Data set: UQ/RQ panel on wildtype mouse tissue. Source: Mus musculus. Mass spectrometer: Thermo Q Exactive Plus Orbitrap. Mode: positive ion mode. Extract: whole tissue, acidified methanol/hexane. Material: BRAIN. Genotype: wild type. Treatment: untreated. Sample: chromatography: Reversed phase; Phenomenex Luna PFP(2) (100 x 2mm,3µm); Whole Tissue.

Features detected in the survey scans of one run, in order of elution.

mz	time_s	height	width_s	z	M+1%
824.574	604	4.3e4	1	-	-
894.472	604	2.2e4	3	-	-
855.562	605	2.2e4	1	-	-
872.552	605	2.3e4	1	-	-
819.639	605	7.1e4	2	-	-
941.486	605	3.3e4	5	-	-
878.550	605	2.5e4	1	-	-
903.589	605	4.6e4	7	-	-
863.521	605	2.6e4	3	-	-
847.667	605	2.9e4	2	-	-
846.520	606	3.4e4	2	-	-
821.532	606	2.5e4	1	-	-
800.529	606	4.3e4	2	-	-
907.503	606	3.9e4	1	-	-
892.463	606	3.7e4	2	-	-
939.462	606	2.1e4	3	-	-
820.519	606	4.5e4	1	-	-
721.589	606	3.1e4	1	-	-
749.252	606	2.1e4	6	-	-
919.535	606	2.1e4	3	-	-
802.583	606	3.9e4	1	-	-
822.598	606	2.9e4	3	-	-
850.492	607	4.6e4	7	-	-
782.273	607	2.4e4	1	-	-
721.576	607	3.4e4	1	-	-
848.455	607	2.7e4	2	-	-
918.538	607	2.5e4	5	-	-
761.877	607	2.4e4	1	-	-
656.569	607	2.3e4	15	-	-
890.626	607	7.5e4	2	-	-
901.515	607	2.5e4	8	-	-
862.525	607	4.0e4	4	-	-
893.469	607	2.8e4	13	-	-
708.530	607	2.5e4	4	-	-
906.636	607	3.5e4	1	-	-
856.558	607	2.5e4	1	-	-
852.484	608	2.6e4	2	-	-
851.494	608	2.5e4	4	-	-
940.475	608	2.3e4	8	-	-
815.681	608	7.8e4	2	-	-
690.505	608	6.8e4	27	-	-
848.465	608	3.1e4	10	-	-
939.463	608	2.1e4	5	-	-
890.634	608	6.7e4	11	-	-
866.459	608	2.4e4	3	-	-
821.585	608	2.4e4	1	-	-
891.641	608	3.8e4	3	-	-
802.453	608	3.8e4	9	-	-
892.468	608	3.7e4	1	-	-
749.252	608	2.6e4	5	-	-
822.597	609	4.1e4	11	-	-
942.480	609	2.7e4	10	-	-
816.688	609	2.7e4	6	-	-
892.647	609	2.8e4	12	-	-
761.359	609	2.3e4	4	-	-
824.598	609	2.0e4	2	-	-
907.509	609	3.6e4	1	-	-
800.536	609	2.2e4	2	-	-
907.523	609	2.9e4	3	-	-
894.468	609	2.3e4	3	-	-
803.576	609	2.2e4	2	-	-
819.600	609	3.9e4	3	-	-
889.565	609	3.0e4	6	-	-
691.511	609	2.8e4	27	-	-
802.430	610	3.8e4	2	-	-
819.587	610	3.6e4	1	-	-
803.451	610	3.1e4	3	-	-
708.531	610	2.6e4	10	-	-
892.477	610	3.4e4	3	-	-
861.507	610	4.1e4	2	-	-
906.608	610	3.3e4	8	-	-
856.516	610	2.7e4	1	-	-
823.607	610	2.0e4	1	-	-
851.494	610	2.4e4	3	-	-
911.553	610	2.2e4	2	-	-
908.515	611	2.4e4	1	-	-
862.534	611	3.4e4	7	-	-
842.574	611	3.3e4	1	-	-
878.540	611	2.1e4	3	-	-
843.445	611	2.0e4	3	-	-
761.876	612	2.7e4	6	-	-
903.577	612	4.1e4	1	-	-
850.470	612	4.0e4	1	-	-
745.579	612	3.9e4	12	-	-
721.585	612	3.8e4	6	-	-
875.492	612	4.1e4	1	-	-
861.517	612	3.9e4	11	-	-
782.021	612	2.0e4	1	-	-
941.486	612	3.0e4	10	-	-
918.540	612	2.5e4	2	-	-
782.272	612	2.2e4	2	-	-
897.484	612	2.2e4	6	-	-
890.464	612	5.1e4	3	-	-
894.465	612	2.3e4	3	-	-
919.523	612	2.1e4	2	-	-
853.488	612	2.0e4	2	-	-
878.551	612	2.0e4	1	-	-
856.519	613	2.6e4	1	-	-
815.685	613	7.8e4	1	-	-
875.486	613	3.5e4	2	-	-
852.501	613	2.3e4	2	-	-
799.542	613	3.5e4	1	-	-
891.639	613	3.5e4	9	-	-
748.246	613	4.8e4	25	-	-
854.562	614	2.6e4	2	-	-
818.595	614	6.4e4	1	-	-
844.538	614	3.2e4	1	-	-
821.580	614	2.9e4	5	-	-
878.560	614	2.4e4	1	-	-
608.512	614	6.8e4	31	-	-
795.562	614	3.6e4	11	-	-
748.310	614	4.1e4	10	-	-
929.777	614	2.4e4	9	-	-
836.416	614	2.3e4	1	-	-
816.689	614	2.7e4	4	-	-
799.554	615	3.6e4	4	-	-
911.555	615	2.2e4	2	-	-
749.813	615	2.0e4	5	-	-
803.574	615	2.8e4	3	-	-
892.484	615	2.7e4	6	-	-
852.503	615	2.3e4	3	-	-
918.538	615	2.1e4	2	-	-
819.601	616	4.0e4	7	-	-
749.252	616	2.4e4	2	-	-
820.589	616	5.7e4	1	-	-
903.587	616	4.7e4	21	-	-
831.567	616	3.0e4	1	-	-
815.687	616	7.7e4	1	-	-
862.521	616	2.9e4	1	-	-
907.520	616	2.8e4	12	-	-
854.559	617	2.7e4	2	-	-
761.877	617	2.5e4	6	-	-
877.561	617	4.5e4	13	-	-
889.567	617	2.7e4	4	-	-
761.360	617	2.4e4	2	-	-
721.583	617	3.9e4	5	-	-
822.616	617	3.3e4	3	-	-
908.521	617	2.4e4	25	-	-
818.591	617	7.0e4	7	-	-
799.541	618	3.5e4	1	-	-
823.609	618	2.0e4	5	-	-
848.463	618	2.6e4	2	-	-
831.566	618	2.6e4	1	-	-
925.507	618	2.0e4	3	-	-
856.505	618	2.8e4	2	-	-
826.565	618	2.7e4	2	-	-
856.521	618	2.5e4	2	-	-
734.301	618	2.3e4	73	-	-
761.303	619	3.3e4	38	-	-
875.489	619	4.0e4	19	-	-
721.582	619	4.2e4	3	-	-
854.563	619	2.3e4	2	1	58
906.604	619	2.7e4	2	-	-
911.554	619	2.4e4	8	-	-
851.507	619	2.0e4	1	-	-
816.542	619	5.9e4	1	-	-
942.478	619	1.9e4	2	-	-
831.578	620	4.1e4	9	-	-
799.557	620	2.7e4	5	-	-
818.582	620	6.3e4	1	-	-
906.621	620	3.5e4	1	-	-
889.581	620	2.9e4	1	-	-
749.252	620	2.3e4	7	-	-
890.632	620	4.2e4	2	-	-
844.538	620	3.3e4	3	-	-
890.465	621	4.1e4	3	-	-
878.537	621	2.3e4	1	-	-
803.574	621	2.7e4	6	-	-
848.465	621	2.4e4	2	-	-
745.573	621	4.1e4	2	-	-
852.503	621	2.4e4	1	-	-
890.645	621	4.7e4	2	-	-
761.360	621	2.3e4	2	-	-
925.507	621	2.2e4	8	-	-
818.584	621	6.5e4	1	-	-
906.603	621	2.4e4	1	-	-
821.581	622	2.5e4	7	-	-
826.570	622	2.7e4	3	-	-
819.601	622	3.7e4	10	-	-
892.481	622	2.8e4	7	-	-
890.627	623	4.2e4	1	-	-
748.311	623	3.0e4	1	-	-
878.543	623	2.1e4	1	-	-
852.506	623	2.1e4	1	-	-
844.537	623	3.2e4	1	-	-
815.674	623	7.4e4	1	-	-
708.529	623	2.5e4	6	-	-
889.568	623	2.6e4	3	-	-
631.562	623	2.2e4	4	-	-
761.360	623	2.3e4	2	-	-
822.596	623	3.4e4	1	-	-
802.448	623	3.2e4	4	-	-
901.519	623	2.2e4	1	-	-
795.566	624	3.6e4	12	-	-
862.532	624	3.5e4	9	-	-
893.471	624	2.2e4	12	-	-
892.651	624	1.9e4	4	-	-
799.537	624	3.1e4	2	-	-
748.310	624	2.8e4	1	-	-
907.530	625	2.0e4	2	-	-
829.548	625	2.5e4	2	-	-
852.509	625	2.2e4	1	-	-
889.579	625	3.5e4	2	-	-
799.553	625	2.8e4	3	-	-
844.557	625	2.3e4	1	-	-
819.587	625	4.2e4	2	-	-
829.567	625	3.9e4	8	-	-
719.555	625	3.2e4	42	-	-
906.603	625	2.4e4	2	-	-
783.040	625	2.0e4	1	-	-
721.587	625	4.0e4	11	-	-
803.569	625	2.9e4	2	-	-
822.597	625	3.4e4	1	-	-
878.561	625	2.5e4	2	-	-
800.527	625	2.2e4	2	-	-
803.580	626	2.6e4	3	-	-
942.481	626	2.0e4	9	-	-
863.520	626	2.4e4	1	-	-
634.529	626	2.3e4	26	-	-
803.448	626	2.3e4	4	-	-
836.416	626	2.7e4	3	-	-
856.507	627	3.3e4	3	-	-
821.588	627	3.1e4	6	-	-
795.560	627	2.6e4	1	-	-
906.603	627	2.5e4	5	-	-
708.528	627	2.6e4	8	-	-
748.310	627	2.7e4	1	-	-
848.466	627	2.5e4	6	1	67
656.570	627	2.4e4	9	-	-
852.493	627	2.4e4	1	-	-
845.527	627	2.3e4	1	-	-
745.579	627	4.5e4	17	-	-
878.544	627	2.9e4	4	-	-
890.627	627	3.5e4	13	-	-
822.618	627	3.2e4	1	-	-
844.544	627	3.1e4	1	-	-
890.451	628	5.8e4	26	-	-
816.691	628	2.5e4	3	-	-
815.671	628	7.2e4	2	-	-
851.495	628	2.2e4	3	-	-
799.544	628	3.5e4	1	-	-
918.537	628	2.5e4	7	-	-
863.527	628	2.2e4	2	-	-
889.574	628	3.8e4	3	-	-
821.597	628	2.6e4	1	-	-
803.582	628	2.3e4	2	-	-
803.449	628	2.4e4	3	-	-
831.575	629	4.5e4	7	-	-
760.216	629	2.5e4	5	-	-
866.471	629	2.1e4	1	-	-
844.540	629	2.9e4	2	-	-
802.447	629	2.5e4	9	-	-
850.494	629	3.4e4	3	-	-
798.555	629	7.3e4	5	-	-
829.568	629	3.8e4	6	-	-
889.580	629	3.6e4	5	-	-
861.511	630	4.1e4	6	-	-
941.486	630	2.8e4	17	-	-
848.464	630	2.1e4	1	-	-
854.563	630	2.3e4	6	-	-
863.538	630	2.1e4	1	-	-
842.583	630	5.6e4	29	-	-
826.574	630	2.6e4	3	-	-
799.556	630	2.4e4	1	-	-
844.557	630	2.3e4	2	-	-
633.519	630	5.0e4	20	-	-
878.556	630	2.5e4	1	-	-
852.502	630	2.3e4	1	-	-
822.602	631	3.8e4	3	-	-
836.416	631	2.9e4	1	-	-
856.513	631	2.6e4	1	1	47
918.537	631	2.1e4	2	-	-
816.694	631	2.5e4	6	-	-
748.310	631	3.5e4	2	-	-
799.536	631	3.3e4	2	-	-
850.492	631	2.9e4	2	-	-
848.466	632	2.0e4	2	-	-
799.555	632	2.7e4	1	-	-
906.612	632	2.0e4	2	-	-
801.552	632	2.1e4	1	-	-
822.610	632	3.6e4	2	-	-
878.553	632	2.6e4	2	-	-
892.483	632	2.2e4	5	-	-
862.530	633	3.8e4	10	-	-
891.637	633	2.2e4	4	-	-
815.690	633	7.9e4	6	-	-
883.519	633	4.4e4	38	-	-
829.565	633	3.7e4	14	-	-
745.571	634	3.9e4	1	-	-
903.591	634	3.5e4	7	-	-
906.602	634	2.9e4	7	-	-
863.529	634	2.2e4	3	-	-
844.555	634	3.8e4	2	-	-
800.545	634	2.4e4	3	-	-
875.495	634	3.3e4	3	-	-
878.570	634	3.0e4	2	-	-
761.360	634	2.3e4	1	-	-
842.585	634	5.5e4	45	-	-
861.520	634	3.8e4	1	-	-
856.515	634	3.2e4	2	-	-
826.574	634	2.1e4	1	-	-
822.597	634	3.2e4	2	-	-
798.555	635	7.9e4	2	-	-
889.582	635	4.1e4	3	-	-
821.582	635	3.2e4	5	-	-
708.532	635	2.5e4	2	-	-
889.565	635	2.6e4	1	-	-
633.522	635	4.0e4	1	-	-
856.505	635	3.4e4	3	-	-
863.539	635	2.1e4	1	-	-
850.551	635	3.1e4	2	-	-
760.216	635	2.5e4	3	-	-
822.607	636	3.6e4	5	-	-
803.574	636	2.8e4	7	-	-
907.524	636	2.8e4	10	-	-
748.422	636	3.7e4	1	-	-
854.581	636	2.5e4	2	-	-
918.541	636	2.3e4	6	-	-
877.564	636	4.1e4	15	-	-
816.694	636	3.0e4	15	-	-
819.583	636	2.4e4	1	-	-
761.360	636	2.2e4	2	-	-
821.593	637	2.9e4	2	-	-
826.568	637	2.5e4	9	-	-
745.574	637	3.8e4	13	-	-
929.777	637	2.0e4	16	-	-
760.216	637	2.4e4	3	-	-
831.576	637	4.2e4	17	-	-
836.417	637	2.4e4	1	-	-
925.509	637	2.2e4	9	-	-
900.541	637	2.1e4	3	-	-
631.563	637	2.0e4	38	-	-
889.566	638	3.3e4	2	-	-
748.422	638	3.0e4	1	-	-
844.543	638	3.4e4	5	1	47
856.500	638	3.4e4	5	-	-
889.581	638	3.3e4	2	-	-
803.570	638	2.7e4	2	-	-
850.555	639	3.1e4	2	-	-
798.551	639	7.4e4	1	-	-
795.565	639	3.1e4	14	-	-
708.525	639	2.3e4	4	-	-
822.600	639	3.8e4	5	-	-
901.534	639	1.9e4	3	-	-
773.589	639	6.1e4	2	-	-
761.877	639	2.4e4	10	-	-
773.607	639	6.6e4	1	-	-
799.536	639	2.6e4	2	-	-
748.422	639	2.9e4	1	-	-
891.473	640	2.5e4	6	-	-
836.417	640	2.6e4	1	-	-
836.217	640	2.2e4	1	-	-
799.554	640	2.5e4	3	-	-
844.547	641	3.2e4	1	-	-
906.606	641	2.4e4	4	-	-
857.526	641	1.9e4	4	-	-
901.518	641	2.1e4	3	-	-
861.509	641	4.3e4	17	-	-
721.585	641	3.9e4	26	-	-
821.586	641	2.9e4	6	-	-
843.572	641	2.4e4	12	-	-
802.445	641	2.0e4	12	-	-
918.539	641	2.4e4	14	-	-
816.543	642	4.5e4	1	-	-
803.577	642	3.0e4	3	-	-
761.302	642	2.7e4	19	-	-
748.423	642	2.7e4	1	-	-
846.511	642	2.3e4	2	-	-
800.538	642	3.0e4	3	-	-
826.566	642	2.2e4	7	-	-
925.509	642	2.0e4	14	-	-
877.566	642	3.7e4	8	-	-
900.550	642	2.0e4	1	-	-
799.554	643	2.6e4	3	-	-
801.555	643	2.0e4	1	-	-
761.359	643	2.0e4	2	-	-
891.455	643	3.5e4	3	-	-
844.551	643	3.0e4	1	-	-
863.540	643	2.1e4	4	-	-
818.590	643	7.1e4	28	1	54
799.536	643	2.8e4	5	1	71
854.563	643	2.3e4	3	-	-
850.550	643	2.3e4	1	-	-
803.574	644	3.0e4	7	-	-
903.573	644	3.1e4	1	-	-
836.416	644	2.7e4	3	-	-
861.504	644	3.4e4	1	-	-
910.554	644	3.0e4	1	-	-
903.592	644	3.7e4	11	-	-
821.597	644	2.7e4	1	-	-
800.528	644	2.5e4	2	-	-
844.533	644	3.1e4	3	-	-
836.216	645	2.2e4	2	-	-
773.607	645	6.4e4	2	-	-
907.531	645	2.1e4	1	-	-
816.553	645	4.3e4	2	-	-
761.877	645	2.1e4	2	-	-
857.515	645	2.0e4	3	-	-
773.599	645	7.3e4	1	-	-
821.581	645	3.2e4	4	-	-
